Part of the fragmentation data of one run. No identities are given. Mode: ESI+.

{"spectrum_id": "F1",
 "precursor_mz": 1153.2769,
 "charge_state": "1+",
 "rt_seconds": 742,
 "peak_list": [[1153.2778, 100], [1139.2738, 1], [430.9152, 1], [362.9251, 1], [362.0278, 2], [361.0285, 4], [360.0295, 3], [359.0725, 1], [359.0275, 3], [358.0698, 3], [357.0681, 5], [356.0725, 4], [355.0703, 3], [303.3501, 2], [303.0597, 1], [302.0611, 2], [301.0614, 4], [300.0634, 4], [299.0621, 5], [288.0076, 2], [287.0067, 5], [286.0098, 3], [285.0104, 4], [270.9778, 2], [265.9622, 2], [227.0423, 2], [226.9513, 9], [226.0430, 2], [225.0417, 2], [167.0553, 3], [158.9641, 5], [135.0030, 2], [129.9877, 2], [128.1375, 4], [91.0578, 9], [90.9770, 4]]}

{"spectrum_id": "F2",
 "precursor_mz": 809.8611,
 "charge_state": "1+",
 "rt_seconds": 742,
 "peak_list": [[401.9348, 3], [362.9263, 4], [266.9649, 3], [265.9619, 40], [226.9512, 39], [197.9746, 11], [158.9639, 25], [129.9876, 39], [95.0863, 2], [90.9771, 36], [75.1002, 3], [74.0970, 100], [62.9823, 3], [60.0449, 2], [57.0706, 12]]}

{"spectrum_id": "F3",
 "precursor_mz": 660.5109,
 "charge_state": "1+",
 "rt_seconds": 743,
 "peak_list": [[419.2339, 5], [364.1754, 4], [363.1716, 16], [307.1088, 11], [251.0466, 9], [136.0619, 2], [75.1002, 4], [74.0970, 100], [57.0705, 14]]}

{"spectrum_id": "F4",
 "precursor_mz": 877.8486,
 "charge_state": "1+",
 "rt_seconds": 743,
 "peak_list": [[430.9127, 4], [401.9352, 14], [362.9250, 11], [333.9504, 7], [311.3639, 3], [294.9393, 7], [266.9635, 4], [265.9619, 100], [265.9374, 2], [256.8247, 3], [227.9540, 3], [226.9512, 95], [200.9527, 5], [197.9750, 24], [158.9641, 57], [129.9875, 74], [95.0857, 3], [90.9770, 65], [75.1000, 4], [74.0970, 96], [65.0560, 3], [62.9824, 8]]}

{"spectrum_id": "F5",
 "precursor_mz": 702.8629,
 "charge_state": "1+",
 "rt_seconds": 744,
 "peak_list": [[362.9251, 5], [294.9385, 3], [227.9548, 5], [226.9510, 100], [158.9638, 67], [90.9770, 77], [89.0601, 4], [74.0969, 3]]}

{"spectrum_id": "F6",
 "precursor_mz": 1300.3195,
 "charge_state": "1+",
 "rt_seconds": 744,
 "peak_list": [[1300.3217, 100], [1287.3014, 1], [1286.3038, 1], [1285.2938, 1], [430.9172, 1], [362.9292, 1], [362.0302, 1], [361.0258, 2], [360.0304, 1], [359.0243, 1], [358.0688, 1], [357.0663, 2], [356.0717, 1], [355.0683, 1], [325.3111, 1], [325.0609, 1], [303.3227, 1], [301.0585, 2], [300.0641, 1], [299.0620, 1], [287.0079, 2], [286.0118, 1], [285.0095, 2], [265.9628, 1], [226.9514, 4], [225.0432, 1], [167.0555, 1], [158.9635, 2], [91.0578, 1], [90.9773, 2]]}

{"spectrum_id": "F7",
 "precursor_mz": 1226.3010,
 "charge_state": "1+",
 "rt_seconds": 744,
 "peak_list": [[1226.3004, 100], [430.9153, 4], [362.9281, 4], [357.0698, 3], [299.0614, 2], [285.0105, 2], [265.9621, 3], [262.1149, 1], [226.9512, 17], [216.9229, 2], [169.0504, 1], [167.0556, 2], [158.9642, 9], [150.9514, 1], [91.0581, 1], [90.9771, 7], [84.9397, 1]]}

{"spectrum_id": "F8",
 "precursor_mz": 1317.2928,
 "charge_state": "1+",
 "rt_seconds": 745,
 "peak_list": [[1136.4031, 6], [906.6761, 5], [709.2554, 6], [469.9250, 7], [432.9202, 8], [430.9143, 17], [362.9256, 21], [360.3811, 6], [287.8888, 5], [265.9616, 27], [227.9539, 7], [226.9742, 9], [226.9510, 100], [207.0699, 5], [158.9639, 37], [138.1565, 5], [129.9877, 12], [109.1017, 5]]}

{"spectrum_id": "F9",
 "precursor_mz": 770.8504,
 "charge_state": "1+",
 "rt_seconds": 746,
 "peak_list": [[362.9262, 10], [294.9386, 4], [227.9544, 5], [226.9512, 100], [158.9640, 59], [90.9771, 68], [74.0970, 8]]}

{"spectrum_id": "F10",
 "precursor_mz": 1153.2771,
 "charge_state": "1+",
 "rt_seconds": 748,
 "peak_list": [[1153.2777, 100], [430.9135, 2], [362.0282, 2], [361.0270, 4], [360.0312, 3], [359.0247, 2], [358.0695, 2], [357.0684, 5], [356.0707, 4], [355.0704, 5], [303.3280, 2], [302.0648, 2], [301.0609, 4], [300.0610, 3], [299.0633, 6], [289.0055, 2], [287.0092, 5], [286.0108, 5], [285.0111, 5], [270.9787, 3], [227.0419, 3], [226.9513, 12], [225.0437, 4], [220.0832, 5], [200.9549, 2], [167.0555, 4], [158.9639, 6], [135.0030, 3], [129.9876, 2], [128.1477, 2], [128.1377, 5], [114.0733, 2], [91.0578, 10], [90.9772, 5]]}

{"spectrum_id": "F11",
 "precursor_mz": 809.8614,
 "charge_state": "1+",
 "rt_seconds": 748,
 "peak_list": [[401.9373, 4], [362.9260, 3], [266.9644, 3], [265.9621, 47], [226.9767, 2], [226.9513, 40], [198.9571, 2], [197.9749, 12], [158.9640, 26], [129.9877, 44], [90.9771, 34], [75.1005, 4], [74.0970, 100], [62.9825, 4], [60.0450, 3], [59.0498, 2], [57.0706, 15]]}

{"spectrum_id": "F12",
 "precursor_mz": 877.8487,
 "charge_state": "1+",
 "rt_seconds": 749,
 "peak_list": [[764.3535, 4], [757.8407, 3], [722.5507, 3], [695.8735, 3], [401.9381, 11], [362.9237, 12], [355.0670, 5], [333.9486, 5], [294.9396, 3], [266.9655, 6], [265.9621, 96], [227.9554, 5], [226.9513, 100], [200.9528, 4], [198.9558, 4], [197.9752, 25], [158.9640, 57], [145.0690, 3], [144.0058, 3], [129.9877, 69], [125.8928, 3], [91.0862, 3], [90.9771, 71], [74.0970, 80], [62.9823, 7], [61.9651, 3]]}

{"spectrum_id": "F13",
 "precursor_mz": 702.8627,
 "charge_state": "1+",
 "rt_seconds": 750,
 "peak_list": [[362.9262, 6], [294.9383, 2], [227.9547, 4], [226.9512, 100], [158.9640, 67], [90.9771, 74], [89.0601, 3], [74.0970, 4]]}

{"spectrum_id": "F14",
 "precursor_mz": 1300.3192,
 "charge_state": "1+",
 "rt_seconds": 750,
 "peak_list": [[1300.3210, 100], [1287.3087, 1], [1286.3035, 1], [1285.3082, 1], [430.9166, 1], [362.9291, 1], [362.0280, 1], [361.0255, 2], [360.0302, 1], [359.0260, 1], [358.0703, 1], [357.0678, 2], [356.0725, 1], [355.0710, 1], [325.3111, 1], [325.1079, 1], [325.0615, 1], [303.3240, 1], [302.0601, 1], [301.0588, 2], [300.0621, 1], [299.0614, 2], [288.0058, 1], [287.0042, 2], [286.0105, 1], [285.0089, 2], [265.9631, 1], [226.9511, 5], [225.0432, 1], [169.0528, 1], [167.0551, 1], [158.9640, 2], [129.9877, 1], [91.0580, 1], [90.9772, 2]]}

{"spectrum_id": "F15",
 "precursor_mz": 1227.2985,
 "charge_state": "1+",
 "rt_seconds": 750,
 "peak_list": [[1227.2997, 100], [757.6807, 1], [702.8607, 2], [430.9136, 4], [374.2239, 1], [362.9256, 4], [357.0677, 2], [303.3243, 4], [294.9398, 2], [265.9622, 2], [226.9513, 19], [225.0441, 2], [216.9234, 2], [198.7719, 2], [158.9637, 9], [106.9681, 1], [90.9773, 9]]}

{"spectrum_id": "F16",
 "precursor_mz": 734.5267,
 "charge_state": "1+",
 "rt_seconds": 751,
 "peak_list": [[662.4406, 3], [661.4361, 4], [605.3746, 4], [549.3121, 4], [493.2509, 5], [437.1849, 4], [226.9514, 15], [158.9640, 11], [90.9771, 13], [75.1002, 4], [74.0970, 100], [57.0705, 15]]}

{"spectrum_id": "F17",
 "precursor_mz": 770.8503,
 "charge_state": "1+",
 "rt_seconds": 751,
 "peak_list": [[362.9261, 10], [294.9388, 3], [227.9548, 4], [226.9513, 100], [158.9641, 58], [90.9771, 62], [74.0970, 6], [57.0705, 2]]}

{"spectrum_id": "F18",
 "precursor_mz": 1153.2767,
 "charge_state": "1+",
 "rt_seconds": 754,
 "peak_list": [[1153.2773, 100], [430.9154, 2], [362.9286, 2], [362.0262, 2], [361.0292, 4], [360.0260, 3], [359.0283, 3], [358.0697, 3], [357.0684, 7], [356.0723, 3], [355.0712, 4], [303.3487, 2], [303.3113, 3], [302.0612, 3], [301.0605, 5], [300.0629, 3], [299.0623, 5], [288.8043, 1], [287.0087, 5], [286.0118, 4], [285.0110, 5], [270.9777, 3], [265.9633, 2], [227.0403, 2], [226.9512, 14], [226.0429, 2], [225.0428, 3], [168.0567, 1], [167.0557, 3], [158.9642, 6], [135.0033, 3], [129.9877, 2], [128.1377, 5], [93.0545, 2], [91.0576, 9], [90.9771, 7]]}

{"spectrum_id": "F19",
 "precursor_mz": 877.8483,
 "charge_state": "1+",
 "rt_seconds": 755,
 "peak_list": [[625.6855, 3], [469.9244, 5], [432.9675, 3], [430.9104, 5], [401.9378, 16], [362.9248, 14], [294.9395, 4], [290.8973, 3], [266.9653, 8], [265.9619, 92], [260.7751, 3], [227.9543, 3], [226.9764, 5], [226.9513, 100], [219.9986, 3], [198.9548, 4], [197.9746, 21], [158.9639, 58], [130.9904, 3], [129.9876, 84], [108.0211, 4], [90.9771, 67], [75.1000, 5], [74.0970, 96], [62.9822, 6]]}

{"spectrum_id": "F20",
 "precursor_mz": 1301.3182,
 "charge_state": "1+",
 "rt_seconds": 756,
 "peak_list": [[1301.3199, 100], [1288.3062, 1], [1287.3137, 1], [1286.2791, 1], [430.9158, 1], [361.0290, 1], [357.0680, 1], [325.3102, 1], [301.0601, 1], [299.0623, 1], [287.0076, 1], [265.9624, 1], [226.9512, 3], [158.9645, 1], [144.9190, 1], [90.9769, 1]]}

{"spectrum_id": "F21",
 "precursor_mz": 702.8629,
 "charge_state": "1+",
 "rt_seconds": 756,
 "peak_list": [[362.9257, 5], [294.9385, 3], [227.9550, 4], [226.9513, 100], [216.8591, 2], [158.9640, 63], [90.9771, 72], [89.0602, 3], [74.0970, 3]]}

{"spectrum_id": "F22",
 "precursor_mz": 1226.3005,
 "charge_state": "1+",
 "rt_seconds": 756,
 "peak_list": [[1226.3002, 100], [700.1465, 1], [496.3333, 1], [430.9172, 3], [362.9268, 5], [357.0696, 2], [306.8132, 1], [303.3317, 2], [287.0059, 3], [285.0093, 2], [265.9616, 2], [226.9515, 20], [216.9229, 2], [167.0554, 3], [158.9640, 9], [134.8189, 1], [133.1041, 1], [129.9880, 3], [91.0579, 2], [90.9773, 8]]}

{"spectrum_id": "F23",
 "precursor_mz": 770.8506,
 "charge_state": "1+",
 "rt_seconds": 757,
 "peak_list": [[362.9260, 11], [294.9396, 3], [227.9545, 4], [226.9513, 100], [158.9640, 61], [90.9771, 67], [74.0970, 5]]}

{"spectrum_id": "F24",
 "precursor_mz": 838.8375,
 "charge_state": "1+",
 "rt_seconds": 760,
 "peak_list": [[430.9132, 5], [362.9262, 17], [294.9382, 5], [227.9548, 4], [226.9512, 100], [158.9640, 53], [90.9771, 51], [74.0970, 25]]}

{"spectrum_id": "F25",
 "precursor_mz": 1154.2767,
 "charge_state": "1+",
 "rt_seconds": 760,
 "peak_list": [[1154.2781, 100], [1101.6882, 2], [889.4512, 1], [636.8486, 1], [507.3771, 1], [363.0270, 1], [362.9229, 1], [361.0277, 2], [360.0307, 2], [359.0284, 2], [357.0710, 2], [356.0690, 1], [303.3348, 4], [301.0583, 2], [288.8055, 2], [287.0084, 2], [285.0098, 2], [270.9785, 3], [265.9634, 1], [226.9519, 8], [225.0416, 2], [167.0560, 2], [158.9642, 6], [135.0034, 3], [127.9508, 1], [115.1040, 1], [108.1411, 1], [91.0581, 2], [90.9771, 3]]}

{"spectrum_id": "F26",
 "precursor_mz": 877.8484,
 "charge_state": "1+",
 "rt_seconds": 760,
 "peak_list": [[469.9173, 3], [443.9083, 3], [401.9359, 17], [362.9237, 10], [333.9485, 5], [303.3338, 16], [294.9372, 4], [272.8520, 3], [266.9630, 6], [265.9917, 2], [265.9621, 95], [226.9513, 100], [219.7776, 4], [200.9507, 3], [198.9567, 3], [197.9747, 24], [184.9780, 3], [158.9641, 59], [134.0394, 3], [129.9876, 86], [106.9997, 3], [91.0577, 3], [90.9771, 65], [74.0970, 87], [73.0470, 3], [64.9782, 3], [62.9822, 5]]}

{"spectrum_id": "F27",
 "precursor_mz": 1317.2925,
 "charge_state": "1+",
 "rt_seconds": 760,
 "peak_list": [[523.1821, 7], [469.9244, 8], [437.7903, 6], [432.9231, 6], [430.9167, 16], [401.9385, 6], [364.9349, 6], [362.9259, 17], [335.8714, 5], [265.9622, 26], [227.9547, 7], [226.9511, 100], [158.9641, 37], [141.8770, 5], [129.9877, 23]]}

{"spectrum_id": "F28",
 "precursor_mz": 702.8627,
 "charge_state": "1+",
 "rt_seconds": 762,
 "peak_list": [[362.9265, 5], [294.9386, 2], [227.9552, 4], [226.9513, 100], [158.9640, 62], [90.9771, 74], [89.0601, 4], [74.0969, 3]]}

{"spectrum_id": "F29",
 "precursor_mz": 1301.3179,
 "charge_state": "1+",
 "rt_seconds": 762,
 "peak_list": [[1301.3191, 100], [1288.3092, 1], [1287.3080, 1], [1286.2927, 1], [430.9155, 1], [362.9293, 1], [357.0679, 1], [355.0702, 1], [325.3109, 1], [303.3301, 1], [301.0612, 1], [299.0630, 1], [287.0070, 1], [285.0110, 1], [226.9512, 3], [158.9637, 1], [144.9187, 1], [90.9768, 1]]}

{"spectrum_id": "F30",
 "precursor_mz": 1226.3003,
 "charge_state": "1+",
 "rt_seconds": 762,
 "peak_list": [[1226.3007, 100], [1131.7379, 1], [430.9154, 3], [362.9268, 4], [355.0731, 2], [303.3426, 1], [301.0613, 1], [299.0623, 2], [287.0067, 2], [285.0089, 1], [265.9622, 2], [226.9512, 16], [204.7867, 1], [167.0549, 1], [158.9641, 8], [129.9876, 3], [90.9772, 8]]}

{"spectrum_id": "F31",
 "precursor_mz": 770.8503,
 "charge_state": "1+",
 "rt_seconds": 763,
 "peak_list": [[362.9254, 9], [294.9390, 4], [227.9546, 3], [226.9512, 100], [159.9672, 2], [158.9640, 54], [90.9771, 58], [74.0971, 5]]}

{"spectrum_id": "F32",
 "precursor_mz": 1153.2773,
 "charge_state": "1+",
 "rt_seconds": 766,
 "peak_list": [[1153.2780, 100], [930.6413, 2], [362.9271, 2], [362.0269, 3], [361.0286, 5], [360.0315, 4], [359.0284, 4], [358.0684, 3], [357.0678, 5], [356.0724, 5], [355.0713, 4], [303.3513, 2], [303.3161, 4], [301.0610, 6], [300.0634, 3], [299.0639, 6], [288.0060, 3], [287.0081, 6], [286.0124, 2], [285.0106, 7], [270.9780, 4], [243.7329, 2], [226.9512, 16], [226.0447, 2], [225.0421, 4], [168.0573, 2], [167.0556, 3], [158.9646, 7], [135.0039, 4], [128.1476, 3], [128.1379, 5], [94.9348, 2], [93.0547, 2], [91.0578, 11], [90.9772, 8], [82.0178, 2]]}

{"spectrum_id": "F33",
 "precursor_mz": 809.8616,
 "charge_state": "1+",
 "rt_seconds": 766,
 "peak_list": [[401.9339, 4], [303.3178, 3], [266.9652, 3], [265.9620, 42], [226.9514, 39], [197.9749, 12], [158.9640, 29], [129.9876, 42], [90.9771, 32], [85.9985, 2], [75.1003, 4], [74.0970, 100], [62.9824, 5], [60.0451, 4], [59.0498, 2], [57.0706, 14]]}

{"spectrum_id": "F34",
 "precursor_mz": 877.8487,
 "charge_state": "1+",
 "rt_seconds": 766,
 "peak_list": [[469.9235, 4], [401.9352, 15], [362.9272, 17], [333.9480, 4], [303.3307, 6], [299.0603, 4], [294.9404, 4], [289.1277, 3], [266.9651, 8], [265.9623, 100], [227.9565, 6], [226.9514, 97], [198.9571, 3], [197.9747, 20], [158.9641, 56], [133.0488, 3], [129.9876, 68], [90.9771, 64], [88.0455, 3], [85.9981, 3], [75.1003, 4], [74.0970, 96], [73.0476, 5], [64.9781, 3], [62.9824, 3]]}

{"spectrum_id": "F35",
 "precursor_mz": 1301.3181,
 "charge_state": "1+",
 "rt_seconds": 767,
 "peak_list": [[1301.3201, 100], [1288.2915, 1], [1287.3031, 1], [1286.2920, 1], [361.0276, 1], [357.0701, 1], [355.0703, 1], [325.8100, 1], [325.3093, 1], [301.0607, 1], [287.0078, 1], [286.0123, 1], [265.9631, 1], [226.9514, 3], [167.0556, 1], [158.9640, 1], [144.9190, 1], [90.9768, 1]]}

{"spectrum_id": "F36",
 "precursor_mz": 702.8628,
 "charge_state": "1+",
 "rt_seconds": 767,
 "peak_list": [[362.9260, 5], [294.9395, 3], [227.9547, 4], [226.9513, 100], [158.9640, 62], [90.9771, 71], [89.0602, 3], [74.0970, 3]]}

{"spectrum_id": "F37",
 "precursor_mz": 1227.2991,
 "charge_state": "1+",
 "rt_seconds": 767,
 "peak_list": [[1227.3000, 100], [634.1387, 1], [430.9160, 2], [362.9276, 3], [303.3329, 3], [301.0638, 1], [282.2582, 1], [265.9624, 2], [240.8849, 1], [226.9513, 17], [196.0229, 1], [158.9641, 9], [129.9880, 2], [90.9772, 9]]}

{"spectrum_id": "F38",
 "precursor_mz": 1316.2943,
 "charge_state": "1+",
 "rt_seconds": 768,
 "peak_list": [[1187.7250, 3], [719.3456, 3], [566.8798, 4], [498.8996, 10], [469.9198, 4], [454.5426, 3], [432.9180, 4], [431.9160, 8], [430.9136, 25], [401.9371, 6], [363.9312, 7], [362.9261, 24], [294.9407, 6], [265.9622, 12], [228.9554, 6], [227.9554, 9], [226.9513, 100], [158.9641, 42], [141.1289, 3], [132.8908, 3], [132.8707, 3], [129.9879, 9], [111.8591, 3]]}

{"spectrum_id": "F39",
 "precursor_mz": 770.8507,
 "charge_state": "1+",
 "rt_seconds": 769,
 "peak_list": [[362.9262, 9], [294.9388, 4], [227.9548, 4], [226.9514, 100], [158.9641, 60], [90.9771, 64], [74.0971, 5]]}

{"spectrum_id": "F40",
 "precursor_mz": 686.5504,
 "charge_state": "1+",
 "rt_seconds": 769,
 "peak_list": [[445.2727, 4], [392.3071, 5], [390.2137, 2], [389.2109, 6], [378.2867, 3], [377.2836, 7], [333.1483, 5], [281.1898, 5], [277.0864, 3], [225.1274, 5], [221.1537, 6], [166.0946, 3], [165.0910, 23], [151.0753, 4], [137.0959, 3], [137.0597, 2], [75.1003, 5], [74.0970, 100], [58.0740, 4], [57.0706, 77]]}

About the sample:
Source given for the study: environmental samples
Instrument: Q Exactive HF
Preparation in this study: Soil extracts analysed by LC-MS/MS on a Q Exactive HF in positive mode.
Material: forest soil
Method: positive mode LC-MS/MS, Q Exactive HF
Setting: forest
Study: Tuebingen Forest Soil Meta-Metabolome
